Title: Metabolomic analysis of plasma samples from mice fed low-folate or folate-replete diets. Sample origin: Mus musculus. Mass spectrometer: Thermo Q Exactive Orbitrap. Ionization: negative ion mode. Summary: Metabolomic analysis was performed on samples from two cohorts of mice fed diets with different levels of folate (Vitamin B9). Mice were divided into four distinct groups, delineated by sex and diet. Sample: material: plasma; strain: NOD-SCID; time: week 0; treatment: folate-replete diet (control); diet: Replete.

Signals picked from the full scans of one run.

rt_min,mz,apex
9.12,259.816,4.4e4
9.12,215.053,4.2e4
9.12,120.039,4.2e4
9.14,215.115,1.8e5
9.14,141.017,1.6e5
9.14,220.808,1.4e5
9.14,239.023,1.3e5
9.14,185.056,1.0e5
9.14,245.115,8.4e4
9.14,216.032,7.9e4
9.14,214.811,5.4e4
9.14,257.034,5.2e4
9.14,81.035,4.2e4
9.14,218.028,4.2e4
9.16,215.025,4.4e5
9.16,153.017,1.4e5
9.16,257.820,1.4e5
9.16,169.834,1.2e5
9.16,390.145,9.8e4
9.16,633.135,8.1e4
9.16,269.088,7.8e4
9.16,470.083,7.3e4
9.16,116.973,7.2e4
9.16,794.230,6.3e4
9.16,341.895,5.7e4
9.16,389.088,5.7e4
9.16,175.829,5.3e4
9.16,285.027,5.3e4
9.16,77.970,4.9e4
9.16,300.113,4.0e4
9.18,295.008,5.1e5
9.18,127.051,4.7e5
9.18,95.014,4.6e5
9.18,143.108,4.0e5
9.18,149.046,2.2e5
9.18,302.136,2.2e5
9.18,83.014,2.1e5
9.18,463.094,1.9e5
9.18,176.826,1.7e5
9.18,125.025,1.7e5
9.18,255.823,1.3e5
9.18,72.993,1.1e5
9.18,97.030,1.0e5
9.18,278.982,8.5e4
9.18,144.039,6.7e4
9.18,185.155,6.2e4
9.18,462.098,6.1e4
9.18,303.922,5.1e4
9.18,155.108,4.5e4
9.18,220.812,4.3e4
9.18,367.290,4.3e4
9.20,554.160,3.2e5
9.20,118.981,1.3e5
9.20,216.810,1.2e5
9.20,370.114,1.1e5
9.20,235.171,1.1e5
9.20,307.085,9.6e4
9.20,221.012,8.9e4
9.20,367.075,5.9e4
9.20,110.025,5.5e4
9.20,134.048,5.5e4
9.20,314.100,5.4e4
9.20,91.778,5.4e4
9.20,141.092,4.4e4
9.20,381.102,4.3e4
9.22,254.017,9.4e4
9.22,144.078,6.4e4
9.22,215.121,6.0e4
9.22,86.033,5.3e4
9.22,848.602,4.3e4
9.22,282.252,4.0e4
9.24,239.065,2.7e5
9.24,145.055,2.5e5
9.24,444.087,2.4e5
9.24,322.114,1.7e5
9.24,227.065,1.6e5
9.24,280.926,1.2e5
9.24,427.073,9.9e4
9.24,213.050,7.8e4
9.24,262.057,7.8e4
9.24,282.924,7.6e4
9.24,278.929,7.5e4
9.24,870.592,7.4e4
9.24,249.047,7.1e4
9.24,333.051,6.9e4
9.24,331.125,6.4e4
9.24,170.119,5.3e4
9.24,247.064,4.4e4
9.26,203.021,3.9e5
9.26,535.157,2.8e5
9.26,187.109,2.4e5
9.26,139.985,1.8e5
9.26,534.161,1.0e5
9.26,157.087,9.0e4
9.26,363.004,7.8e4
9.26,248.974,7.4e4
9.26,146.025,6.1e4
9.26,261.055,6.1e4
9.26,84.009,5.8e4
9.26,127.077,4.6e4
9.26,475.165,4.5e4
9.27,356.150,3.4e5
9.27,367.082,2.4e5
9.27,108.013,2.1e5
9.27,333.112,2.1e5
9.27,403.103,1.8e5
9.27,205.018,1.6e5
9.27,385.093,1.4e5
9.27,438.985,1.4e5
9.27,231.099,1.3e5
9.27,223.109,1.0e5
9.27,183.018,9.2e4
9.27,300.040,8.4e4
9.27,649.217,8.3e4
9.27,79.957,8.0e4
9.27,286.912,6.8e4
9.27,703.212,6.8e4
9.27,548.060,6.6e4
9.27,176.057,5.9e4
9.27,315.101,5.9e4
9.27,417.189,5.8e4
9.27,232.083,5.3e4
9.27,457.168,5.3e4
9.27,229.083,4.8e4
9.27,494.168,4.6e4
9.29,481.165,3.8e5
9.29,187.073,2.1e5
9.29,495.164,2.0e5
9.29,329.088,2.0e5
9.29,288.076,1.5e5
9.29,227.104,1.4e5
9.29,276.064,1.3e5
9.29,99.009,1.1e5
9.29,140.072,9.5e4
9.29,95.976,6.9e4
9.29,161.042,5.9e4
9.29,329.079,5.1e4
9.29,120.070,4.6e4
9.31,181.029,4.3e5
9.31,125.036,2.9e5
9.31,281.028,2.0e5
9.31,459.170,1.5e5
9.31,291.132,1.4e5
9.31,202.073,1.3e5
9.31,138.020,1.2e5
9.31,475.148,1.1e5
9.31,438.116,9.4e4
9.31,397.006,7.7e4
9.31,189.077,5.9e4
9.31,231.088,5.9e4
9.31,185.082,5.8e4
9.31,298.047,4.5e4
9.33,146.059,5.1e5
9.33,109.041,3.7e5
9.33,335.096,3.5e5
9.33,382.049,3.4e5
9.33,309.110,3.0e5
9.33,286.061,2.9e5
9.33,124.001,2.6e5
9.33,460.110,2.6e5
9.33,142.999,1.2e5
9.33,101.072,8.4e4
9.33,514.103,8.4e4
9.33,320.027,6.8e4
9.33,201.020,6.2e4
9.33,261.150,6.2e4
9.33,203.057,6.0e4
9.33,238.128,5.9e4
9.33,337.091,5.1e4
9.33,136.992,4.9e4
9.33,168.016,4.3e4
9.35,145.098,4.9e5
9.35,432.130,2.8e5
9.35,458.126,2.0e5
9.35,124.015,1.1e5
9.35,492.121,1.1e5
9.35,487.179,1.0e5
9.35,171.078,8.7e4
9.35,454.093,8.1e4
9.35,145.074,7.0e4
9.35,166.018,7.0e4
9.35,436.114,7.0e4
9.35,82.030,6.9e4
9.35,586.053,6.0e4
9.35,301.060,5.5e4
9.35,250.145,5.4e4
9.35,183.103,4.2e4
9.35,111.020,4.1e4
9.37,79.957,5.0e5
9.37,439.056,2.5e5
9.37,308.033,1.3e5
9.37,124.000,1.1e5
9.37,259.013,9.6e4
9.37,270.077,9.6e4
9.37,181.966,8.6e4
9.37,434.125,7.3e4
9.37,433.039,4.3e4
9.37,187.098,4.0e4
9.39,418.001,3.3e5
9.39,286.978,2.1e5
